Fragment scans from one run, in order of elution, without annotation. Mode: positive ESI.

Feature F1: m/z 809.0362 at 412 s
146.981:5 184.073:100 603.537:7 604.538:3 625.514:38 626.520:16 749.512:38 750.513:23 786.600:8 788.617:3 791.639:4

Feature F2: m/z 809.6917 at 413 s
184.073:100 604.540:3 626.521:14 750.517:20 786.600:6 791.645:5 807.067:4

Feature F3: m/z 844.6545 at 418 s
184.073:11 786.602:100 844.651:27

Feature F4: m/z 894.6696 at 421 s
184.074:11 506.357:6 709.453:4 834.641:4 835.557:5 836.621:100

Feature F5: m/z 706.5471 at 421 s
131.087:2 133.100:2 184.069:2 203.183:4 283.261:4 311.235:2 361.274:12 385.279:14 565.522:50 671.494:2 671.525:2 689.519:2 689.561:3 706.544:100

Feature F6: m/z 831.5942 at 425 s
184.074:11 185.079:3 506.364:8 528.340:6 535.531:5 648.573:5 689.481:4 746.627:3 772.535:4 772.581:3 773.596:6 773.627:7 813.649:3 831.593:100

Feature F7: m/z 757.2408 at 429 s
184.070:100 616.544:22

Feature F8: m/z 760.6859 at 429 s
124.999:6 184.072:100 185.075:36 742.632:13 758.218:7

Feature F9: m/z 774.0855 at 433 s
125.000:3 184.072:100 185.076:13 633.517:5 731.499:16 755.615:3

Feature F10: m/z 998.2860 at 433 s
341.026:4 355.071:17 371.101:9 429.080:8 429.099:6 445.132:9 503.096:11 579.530:19 720.557:30 748.579:4 810.625:4 963.267:8 981.586:8 998.281:100

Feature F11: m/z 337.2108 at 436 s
59.063:100 279.095:4 337.215:34

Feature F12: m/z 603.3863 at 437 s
365.358:100

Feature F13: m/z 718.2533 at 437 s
184.074:100 185.076:7 559.557:30 576.567:9 577.483:5 577.516:11 577.542:29 577.582:39 579.534:4

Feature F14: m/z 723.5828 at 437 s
580.538:27 581.539:20 582.545:100

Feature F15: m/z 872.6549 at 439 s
184.073:13 439.272:2 785.653:2 789.621:3 814.633:51 872.656:100

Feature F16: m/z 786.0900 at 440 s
125.000:3 184.073:100 185.076:6 767.649:3

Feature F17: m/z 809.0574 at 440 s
184.073:33 185.077:4 624.564:12 625.572:75 626.578:17 748.561:8 749.569:100 750.536:18 750.577:33 784.562:3

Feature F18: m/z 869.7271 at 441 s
184.073:19 811.592:14 811.665:100

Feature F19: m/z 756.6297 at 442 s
184.071:4 236.236:17 264.268:10 558.557:14 576.570:40 594.576:5 615.563:14 738.622:100 756.625:66

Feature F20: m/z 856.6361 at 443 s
184.072:13 796.643:4 797.520:2 798.634:52 856.641:100

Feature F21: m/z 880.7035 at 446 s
184.072:11 795.630:4 822.633:100

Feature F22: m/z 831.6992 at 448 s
184.073:27 773.656:63 831.695:100

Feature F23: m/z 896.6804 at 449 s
184.073:9 713.583:5 837.582:17 838.634:100

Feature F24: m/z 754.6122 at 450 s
294.322:4 363.288:100 364.260:4 391.328:6 392.293:49 466.321:4 486.298:7 613.556:33 736.566:5

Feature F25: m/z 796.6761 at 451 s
184.072:33 369.340:8 612.573:6 613.574:55 655.564:92 737.564:100

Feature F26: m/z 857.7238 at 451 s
184.073:15 799.668:100 857.720:22

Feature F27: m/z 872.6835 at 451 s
184.073:14 813.581:7 814.634:100

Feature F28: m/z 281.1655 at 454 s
121.028:7 122.030:5 149.023:54 150.026:94 151.028:100 206.091:8 207.091:16 281.166:17

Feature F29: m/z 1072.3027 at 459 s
223.060:3 281.053:11 341.013:7 355.073:19 371.103:24 429.071:4 429.089:11 445.128:5 503.094:3 503.122:12 681.500:3 1037.268:4 1037.311:19 1072.295:100

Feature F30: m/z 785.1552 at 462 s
184.073:100 726.512:6 767.678:5

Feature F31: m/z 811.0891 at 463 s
184.073:24 626.586:10 627.589:61 628.590:12 750.584:6 751.581:100 752.585:35 787.673:4

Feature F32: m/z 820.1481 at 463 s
184.074:8 504.844:2 586.599:2 604.601:2 612.618:3 613.607:2 631.623:2 760.624:5 761.609:3 762.595:12 790.614:4 791.117:2 792.586:2 820.152:100

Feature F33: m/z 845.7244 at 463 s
184.073:17 787.669:100 845.719:21

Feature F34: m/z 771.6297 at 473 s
262.253:5 612.607:16 630.549:2 630.615:73 753.630:13 771.639:100

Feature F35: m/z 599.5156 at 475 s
59.061:11 59.069:4 314.290:3 581.539:13 599.508:100

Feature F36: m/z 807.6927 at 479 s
184.072:2 388.293:1 594.615:1 618.614:1 624.556:1 624.625:6 748.511:1 748.619:19 807.691:100

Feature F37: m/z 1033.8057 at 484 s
413.268:41 642.582:16 643.530:100 643.585:14 1033.818:68

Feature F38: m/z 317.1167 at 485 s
57.071:2 86.098:1 256.961:3 282.248:5 300.259:2 317.117:100

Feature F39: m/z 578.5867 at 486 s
266.286:28 284.293:4 301.141:42 312.328:8 560.534:4 560.576:26 576.804:2 578.585:100

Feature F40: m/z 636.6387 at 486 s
59.064:8 252.270:6 264.268:32 282.278:4 337.265:2 339.289:9 600.588:5 600.610:16 601.498:4 601.523:7 618.614:77 618.676:4 619.535:5 636.633:100

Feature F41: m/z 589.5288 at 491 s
59.062:100 139.111:5 370.348:41 439.266:10

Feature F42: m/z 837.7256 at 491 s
654.617:50 778.610:100 835.012:3

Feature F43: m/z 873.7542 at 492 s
184.073:14 815.702:100 873.756:19

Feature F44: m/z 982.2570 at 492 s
297.082:2 341.021:4 355.070:13 371.100:11 429.090:4 445.121:7 503.106:2 519.134:4 838.667:2 900.654:4 900.697:4 922.638:3 922.669:2 982.262:100

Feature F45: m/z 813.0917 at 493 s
184.072:100 185.073:3 614.626:3 628.535:6 632.622:17 788.629:8 794.684:8 794.741:4 795.656:4 810.001:4

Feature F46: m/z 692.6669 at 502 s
59.063:7 301.142:20 302.144:15 413.267:44 414.269:68 454.416:2 616.615:5 634.646:3 692.669:100

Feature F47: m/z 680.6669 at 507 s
59.063:12 439.203:3 495.265:10 551.329:12 604.601:5 607.393:17 663.455:53 680.667:100

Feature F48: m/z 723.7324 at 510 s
59.064:5 102.126:10 369.347:4 369.363:4 370.353:11 495.262:17 551.324:15 604.594:6 606.617:7 607.393:32 608.568:9 663.456:100 664.447:5 723.733:48

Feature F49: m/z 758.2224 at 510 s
147.064:1 184.073:4 207.030:1 221.083:3 266.997:1 281.051:15 295.103:1 326.967:1 341.015:7 355.070:5 415.033:5 429.086:9 503.108:13 758.221:100

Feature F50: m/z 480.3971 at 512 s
88.113:67 89.116:27 90.115:2 167.993:14 223.058:3 445.361:2 462.249:5 462.270:4 463.388:3 480.403:100

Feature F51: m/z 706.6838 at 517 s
59.063:6 243.214:2 333.278:2 339.285:3 367.335:2 385.346:16 409.335:1 433.336:2 435.331:1 547.469:7 630.633:2 671.577:1 689.589:2 706.678:100

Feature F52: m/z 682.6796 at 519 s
59.062:7 369.355:7 496.265:3 497.276:13 552.331:15 553.330:19 608.408:5 609.390:19 609.419:5 619.624:5 647.599:6 664.448:6 665.461:100 682.676:70

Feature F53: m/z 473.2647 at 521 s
59.063:12 88.115:6 301.141:8 354.930:9 413.267:61 414.285:2 456.311:5 456.423:5 473.263:100

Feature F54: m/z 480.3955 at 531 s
88.113:52 89.115:27 90.119:4 167.992:11 167.999:3 223.059:3 281.053:2 463.383:11 480.393:100

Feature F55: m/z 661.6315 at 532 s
301.139:8 383.325:1 625.612:2 643.637:3 661.639:100

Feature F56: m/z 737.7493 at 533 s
88.113:22 264.268:3 579.534:1 614.627:1 632.637:18 650.648:9 737.751:100

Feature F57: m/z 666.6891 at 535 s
59.062:4 102.128:2 369.351:8 498.280:2 551.512:1 599.570:1 610.404:1 630.657:1 631.533:2 631.566:1 631.658:2 648.632:3 648.667:10 666.682:100

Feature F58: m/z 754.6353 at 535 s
672.631:100 695.519:4 713.387:21

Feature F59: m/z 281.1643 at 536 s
121.027:4 122.032:4 123.033:3 149.022:56 150.026:82 151.028:100 205.085:4 206.088:7 207.091:16 281.164:23

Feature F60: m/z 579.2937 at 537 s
301.141:100 579.295:20

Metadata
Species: Homo sapiens
This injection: neuropathy: Neuropathy; clinical group: Pre-diabetic; material: plasma; method: reversed-phase LC-MS QTOF positive mode
Data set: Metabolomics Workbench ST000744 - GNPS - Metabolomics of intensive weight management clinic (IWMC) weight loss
